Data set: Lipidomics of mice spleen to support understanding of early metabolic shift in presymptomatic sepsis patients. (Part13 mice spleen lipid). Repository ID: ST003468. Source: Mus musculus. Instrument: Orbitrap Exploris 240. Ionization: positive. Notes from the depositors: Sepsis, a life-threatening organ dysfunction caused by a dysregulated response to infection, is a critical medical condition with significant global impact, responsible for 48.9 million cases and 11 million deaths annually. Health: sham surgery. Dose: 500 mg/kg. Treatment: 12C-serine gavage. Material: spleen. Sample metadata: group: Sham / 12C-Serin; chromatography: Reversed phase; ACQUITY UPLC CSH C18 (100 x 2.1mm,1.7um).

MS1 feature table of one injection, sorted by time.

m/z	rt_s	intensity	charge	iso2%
801.544	440	1.4e6	2	-
805.051	440	1.4e6	-	-
1192.827	440	1.2e6	-	-
786.504	440	1.1e6	1	-
855.660	440	6.0e5	-	-
794.561	440	6.0e5	-	-
862.508	440	4.9e5	-	-
227.449	440	4.9e5	-	-
512.414	440	3.1e5	-	-
410.762	440	1.4e6	-	-
762.530	440	1.1e6	1	-
783.450	440	8.5e5	-	-
1184.335	440	8.5e5	2	-
1218.327	440	6.1e5	2	-
862.289	440	4.2e5	-	-
872.539	441	1.0e6	1	-
867.523	441	9.6e5	-	-
203.081	441	8.4e5	-	-
770.511	441	6.7e5	1	-
938.531	441	6.1e5	-	-
889.526	441	5.7e5	-	-
823.534	442	5.9e5	-	-
729.589	442	4.8e5	-	-
411.264	442	4.7e5	-	-
966.530	442	4.6e5	-	-
517.885	442	3.4e5	-	-
939.538	443	3.5e5	-	-
344.228	443	2.4e5	-	-
440.358	444	2.4e5	-	-
722.513	444	7.7e5	1	-
884.615	444	4.7e5	1	-
282.905	446	1.7e5	-	-
540.535	447	4.2e5	1	-
432.280	447	2.0e5	-	-
607.391	447	1.8e5	-	-
528.410	447	2.4e5	-	-
652.449	447	2.2e5	-	-
223.064	447	2.2e5	-	-
659.528	448	1.0e6	1	-
586.439	448	6.8e5	-	-
680.481	448	5.3e5	1	-
631.497	448	2.6e5	-	-
350.254	448	1.9e5	-	-
964.544	449	2.4e5	-	-
236.167	449	2.0e5	-	-
755.578	449	3.0e5	-	-
857.587	449	1.8e5	-	-
816.263	450	1.6e6	1	74
577.519	450	6.0e5	-	-
628.195	450	1.7e5	-	-
858.184	451	1.0e6	-	-
881.594	451	5.0e5	-	-
821.184	451	4.0e5	-	-
727.572	451	3.9e5	-	-
788.233	451	2.6e5	-	-
570.457	451	2.1e5	-	-
960.526	451	2.1e5	-	-
603.535	451	1.7e5	-	-
288.922	451	1.7e5	-	-
766.562	451	1.5e6	1	-
873.160	451	1.4e6	1	62
859.183	451	1.0e6	1	29
892.539	451	5.8e5	1	-
851.494	451	3.0e5	-	-
865.650	451	2.6e5	-	-
881.674	451	2.4e5	-	-
892.260	451	2.3e5	-	-
476.306	451	2.0e5	-	-
600.468	451	1.9e5	-	-
836.198	452	1.8e6	1	72
846.541	452	1.7e6	1	-
536.504	452	1.1e6	1	-
857.184	452	1.1e6	-	-
864.230	452	6.1e5	1	72
878.244	452	5.9e5	-	-
754.574	452	5.9e5	-	-
819.610	452	5.9e5	-	-
867.236	452	4.1e5	-	-
482.405	452	3.1e5	-	-
866.640	452	3.0e5	-	-
914.195	452	2.4e5	-	-
789.234	452	2.4e5	-	-
790.231	452	2.3e5	-	-
818.193	453	1.8e6	1	43
880.591	453	9.2e5	-	-
558.486	453	6.9e5	-	-
879.244	453	5.9e5	-	-
559.489	453	4.1e5	-	-
867.638	453	4.0e5	-	-
702.213	453	2.8e5	-	-
609.593	453	2.4e5	-	-
627.533	453	2.1e5	-	-
834.529	453	1.1e6	1	-
687.219	453	1.0e6	1	-
518.493	453	7.2e5	-	-
738.529	453	5.5e5	1	-
788.543	453	4.0e5	1	-
912.199	453	3.4e5	-	-
898.555	453	3.2e5	-	-
863.564	453	3.0e5	-	-
